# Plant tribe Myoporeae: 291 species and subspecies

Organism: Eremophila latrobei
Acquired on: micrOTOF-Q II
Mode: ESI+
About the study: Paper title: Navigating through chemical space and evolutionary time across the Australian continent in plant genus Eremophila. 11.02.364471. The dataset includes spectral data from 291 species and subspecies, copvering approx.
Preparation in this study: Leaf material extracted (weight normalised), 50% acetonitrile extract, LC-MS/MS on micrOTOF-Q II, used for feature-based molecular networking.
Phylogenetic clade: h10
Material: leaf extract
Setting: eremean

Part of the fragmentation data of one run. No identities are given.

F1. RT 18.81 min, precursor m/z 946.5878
233.154 46
465.300 999
466.303 200
467.312 67
482.325 285
483.317 88
483.403 49

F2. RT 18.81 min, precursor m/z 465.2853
81.069 199
93.070 275
95.088 460
105.069 265
107.084 482
109.102 256
111.045 276
119.085 717
121.100 356
125.059 143
133.101 568
135.118 140
145.101 377
147.117 425
151.075 308
153.090 168
157.100 166
159.120 324
171.116 222
173.095 231
173.133 275
175.147 144
193.123 398
201.127 161
213.155 172
219.140 142
227.179 147
233.155 374
245.151 200
259.167 152
273.183 999
274.184 184
287.198 163
299.200 824
367.257 140
419.286 189

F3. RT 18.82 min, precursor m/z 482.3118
93.069 96
95.085 312
105.069 108
107.084 307
109.102 180
119.086 309
121.099 256
123.111 89
133.102 348
145.104 89
147.118 210
151.075 277
159.115 191
161.134 130
165.088 118
171.116 125
173.129 108
185.132 92
193.122 289
211.150 96
215.142 92
219.145 120
233.154 189
245.152 119
259.163 115
273.183 999
274.191 242
287.201 119
297.187 95
299.199 875
300.217 188
314.224 107
357.207 108
419.295 179
465.295 551
466.303 185

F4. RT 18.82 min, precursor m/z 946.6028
465.300 999
466.308 298
467.309 66
482.324 192
483.318 84

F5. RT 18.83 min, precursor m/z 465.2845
81.070 317
93.071 283
95.086 553
105.069 369
107.086 738
109.102 247
111.044 228
119.086 651
121.101 366
131.086 182
133.101 629
135.117 199
137.057 169
145.101 306
147.116 481
151.077 204
153.095 137
157.099 148
159.116 333
171.117 218
173.136 244
193.122 341
197.135 136
199.146 169
201.129 195
219.138 150
245.156 175
273.185 936
274.188 163
287.201 186
299.198 999
300.207 138
311.201 150
313.220 150
419.291 208
447.292 153

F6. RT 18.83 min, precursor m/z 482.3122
81.072 147
93.070 92
95.087 218
107.086 232
109.099 147
111.041 157
119.084 315
121.099 199
133.100 374
145.101 165
147.116 260
151.076 138
153.090 90
159.124 102
161.125 85
173.133 142
175.151 84
179.110 84
185.136 83
193.125 268
201.124 155
211.143 169
219.137 123
233.152 202
245.160 236
260.176 108
273.185 999
274.191 189
285.185 100
297.175 111
299.202 720
300.200 169
419.291 170
447.285 123
465.297 567
466.301 243

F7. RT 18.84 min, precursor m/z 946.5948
465.301 999
466.302 335
467.312 75
482.327 289
483.336 108

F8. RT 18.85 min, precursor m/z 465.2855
81.070 255
93.069 294
95.086 540
105.070 330
107.048 119
107.086 523
109.102 328
111.044 230
119.086 609
121.102 369
133.102 587
145.102 259
147.116 444
151.074 224
153.091 134
157.102 183
159.116 372
161.131 192
165.092 142
171.117 123
173.133 336
185.131 151
193.122 344
199.146 152
201.129 171
211.148 119
213.157 125
219.140 134
245.153 272
255.176 132
259.168 157
273.186 999
274.188 197
299.201 894
300.201 224
313.217 152

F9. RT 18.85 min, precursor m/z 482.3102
81.070 111
93.071 104
95.087 367
105.071 101
107.087 273
109.098 114
111.043 123
119.085 292
121.100 233
133.101 298
145.100 172
147.117 219
153.089 139
159.120 163
161.130 108
165.091 136
173.134 153
179.103 119
193.122 206
201.129 103
211.151 95
219.139 104
233.149 124
245.160 122
259.167 170
273.186 999
274.186 264
287.193 110
299.201 811
300.205 141
357.200 118
419.299 175
447.297 103
448.295 95
465.298 525
466.297 214

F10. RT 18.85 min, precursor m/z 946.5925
465.299 999
466.303 289
467.310 54
482.327 245
483.336 78

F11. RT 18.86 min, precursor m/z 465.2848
81.069 273
93.071 242
95.086 508
105.070 284
107.085 553
109.102 303
111.044 235
119.085 711
121.101 276
123.079 117
131.085 118
133.101 598
145.103 312
147.117 352
151.076 270
153.092 149
157.100 176
159.117 301
161.132 145
165.091 186
173.132 276
175.149 121
187.146 146
193.124 299
199.149 146
201.127 196
211.147 154
219.136 152
233.153 118
245.155 245
259.170 160
273.185 999
274.192 135
299.201 880
300.204 195
311.201 120

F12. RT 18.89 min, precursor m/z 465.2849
81.070 278
93.070 260
95.086 476
105.070 263
107.086 532
109.101 279
111.043 232
119.086 638
121.102 253
133.101 580
135.117 148
145.101 306
147.117 396
151.076 209
153.091 134
157.101 152
159.118 322
161.131 139
165.092 133
171.117 124
173.132 213
175.145 110
187.112 114
193.124 298
201.126 222
201.156 118
219.140 175
245.153 262
259.170 128
273.185 990
274.189 174
299.200 999
300.204 167
311.198 127
419.294 185
447.289 107

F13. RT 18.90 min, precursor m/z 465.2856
81.069 244
93.071 175
95.086 468
105.070 290
107.086 476
109.101 210
111.044 199
119.086 487
121.101 294
131.084 115
133.101 502
137.060 99
145.102 250
147.117 355
151.076 148
157.101 146
159.117 310
161.133 131
165.092 117
171.117 103
173.132 213
185.130 120
193.121 276
201.129 146
219.136 130
233.152 99
245.153 238
255.173 110
259.169 140
271.166 112
273.185 879
274.186 147
299.200 999
300.203 168
313.218 108
419.291 122

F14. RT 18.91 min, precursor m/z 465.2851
81.069 282
93.071 233
95.086 509
105.070 260
107.086 498
109.102 221
111.045 178
119.086 627
121.101 268
133.101 624
135.117 146
137.059 144
145.100 298
147.117 384
151.075 226
153.091 138
157.102 159
159.117 363
161.130 133
173.131 244
185.132 131
187.112 118
187.147 121
193.122 258
199.148 134
201.129 210
211.148 124
219.139 172
245.153 262
259.171 131
273.185 999
274.188 162
299.201 982
300.203 204
311.200 132
419.296 151

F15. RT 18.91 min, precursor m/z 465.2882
79.053 122
81.070 259
93.070 260
95.086 474
105.070 260
107.085 496
109.101 262
111.044 254
119.086 591
121.101 386
133.102 522
135.117 124
145.102 321
147.115 410
151.077 207
153.091 123
157.102 199
159.115 305
165.092 168
171.117 159
173.133 296
187.148 120
193.122 336
199.148 157
201.128 228
213.164 129
219.139 117
233.154 151
245.155 269
273.185 837
274.187 183
285.184 123
299.201 999
300.203 146
419.290 181
447.289 125

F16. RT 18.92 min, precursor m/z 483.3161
81.069 173
95.085 263
105.071 122
107.086 244
109.101 229
119.086 314
121.101 161
133.103 220
145.097 129
147.118 176
151.079 103
159.115 110
167.101 137
171.117 89
173.135 168
193.124 173
199.152 96
201.127 238
219.133 193
233.155 234
245.153 180
255.177 104
259.171 139
273.183 999
274.187 208
287.200 115
299.199 968
300.210 153
311.208 85
313.213 92
367.266 112
419.298 122
447.290 122
465.298 647
466.303 224
467.303 84

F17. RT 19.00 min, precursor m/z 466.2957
81.069 469
93.074 269
95.085 459
105.071 376
107.086 562
109.103 270
111.047 235
119.085 462
121.100 402
123.081 185
131.084 251
133.100 693
135.118 176
137.061 199
145.102 388
147.116 445
151.076 240
157.101 202
159.116 316
161.132 293
165.088 210
173.132 432
179.104 214
193.124 381
201.123 220
213.162 207
227.173 180
233.152 607
245.153 269
259.171 232
273.185 860
274.185 221
287.200 489
299.200 999
311.203 205
419.294 220

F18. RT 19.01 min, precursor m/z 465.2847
81.070 394
93.071 269
95.086 413
105.072 372
107.087 687
109.101 429
111.046 307
119.086 661
121.102 333
131.086 203
133.101 811
135.118 265
137.059 175
145.101 216
147.117 350
151.074 344
153.089 209
159.116 350
161.132 156
165.092 176
171.120 158
173.133 310
179.105 191
187.145 166
193.129 229
201.128 265
205.122 156
219.139 198
233.153 574
245.155 291
259.166 251
273.184 999
287.200 254
299.201 928
419.299 234
447.293 177

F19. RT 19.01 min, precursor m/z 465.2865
79.056 176
81.069 399
93.070 272
95.085 428
105.070 291
107.087 471
109.101 328
111.046 214
119.086 578
121.102 251
133.100 617
135.116 206
145.100 388
147.116 353
151.075 280
157.102 172
159.116 314
161.131 234
165.093 182
171.118 203
173.132 268
187.150 177
193.120 365
199.152 154
201.129 243
211.147 161
215.140 158
233.155 471
245.152 268
273.185 829
274.190 197
287.200 378
299.200 999
300.205 158
367.255 157
419.294 312

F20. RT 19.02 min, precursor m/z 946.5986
465.300 999
466.302 372
467.308 57
482.326 281
482.380 112
483.330 105

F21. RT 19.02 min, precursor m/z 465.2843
81.070 357
93.070 286
95.085 661
105.070 422
107.086 520
109.103 299
111.044 285
119.085 669
121.100 394
125.057 161
133.101 780
145.101 389
147.117 398
151.077 235
157.102 209
159.116 321
161.133 158
165.090 200
171.114 199
173.132 287
179.105 169
187.150 158
193.123 188
199.146 209
201.126 314
215.146 169
219.138 191
233.155 285
245.156 276
259.172 179
273.185 999
287.200 330
299.200 805
300.202 195
419.288 256
447.291 176

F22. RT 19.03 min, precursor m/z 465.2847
81.069 391
93.070 291
95.086 563
105.072 283
107.088 600
109.101 253
111.045 234
119.086 542
121.102 400
133.102 904
135.116 154
145.101 242
147.116 507
151.076 284
153.091 144
157.102 180
159.118 320
165.091 214
171.116 166
173.134 277
179.108 164
183.118 151
187.150 158
193.122 331
201.128 290
215.143 171
219.139 188
233.154 383
245.155 260
259.168 205
273.185 999
274.188 215
287.201 285
299.201 842
300.205 219
419.296 267

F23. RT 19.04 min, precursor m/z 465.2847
81.071 313
93.070 273
95.085 411
105.069 337
107.086 496
109.102 227
111.045 231
119.086 608
121.102 274
133.102 515
135.116 147
145.101 320
147.118 371
151.074 201
159.118 279
161.130 153
171.116 219
173.131 260
185.132 120
187.145 155
193.122 217
201.129 193
213.165 130
215.145 126
219.136 141
233.153 324
245.152 249
259.170 175
273.186 999
274.187 141
285.184 122
287.203 218
299.201 739
300.205 146
419.291 146
447.282 120

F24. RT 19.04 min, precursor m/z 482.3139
81.070 178
93.071 165
95.084 284
105.070 175
107.085 282
111.044 110
119.086 293
121.102 220
133.101 380
135.117 138
145.101 191
147.117 222
151.075 201
159.113 224
167.104 113
171.117 112
173.135 209
179.102 112
193.120 229
201.130 151
219.138 233
233.155 280
245.154 231
259.170 210
273.186 984
274.190 164
285.188 142
287.199 224
299.201 999
300.205 205
339.237 118
409.233 115
419.291 293
447.297 130
465.300 640
466.301 308

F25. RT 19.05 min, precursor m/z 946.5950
465.299 999
466.304 286
467.305 41
482.324 200
483.330 61

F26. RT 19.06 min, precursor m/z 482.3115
81.070 133
93.071 98
95.086 312
105.070 121
107.085 306
109.102 166
111.043 126
119.085 253
121.102 153
133.101 380
135.116 106
145.099 154
147.116 158
151.076 116
153.089 113
159.117 140
165.090 111
173.133 96
179.107 98
193.122 210
201.126 175
219.145 126
233.153 325
245.155 186
255.180 84
259.172 283
273.186 999
274.189 182
287.199 214
299.202 708
300.203 92
313.213 104
419.291 164
447.296 178
465.303 491
466.310 181

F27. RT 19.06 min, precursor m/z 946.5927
465.300 999
466.308 302
467.307 62
482.328 223
483.324 75

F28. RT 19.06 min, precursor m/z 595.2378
130.104 913
203.184 999

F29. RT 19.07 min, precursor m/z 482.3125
81.069 155
93.071 161
95.090 157
105.070 137
107.086 159
109.100 143
111.044 98
119.085 182
121.102 199
133.102 378
145.101 125
147.116 179
151.076 102
159.119 98
173.133 166
187.145 117
193.125 105
201.128 194
219.139 91
233.154 337
245.151 172
259.169 171
271.164 107
273.184 999
274.194 219
285.187 96
287.200 272
299.201 801
300.210 199
301.209 95
311.208 104
409.235 95
419.290 213
447.293 184
465.300 684
466.300 258

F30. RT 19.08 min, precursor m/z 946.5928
465.298 999
466.305 267
467.314 74
482.328 220
483.332 70
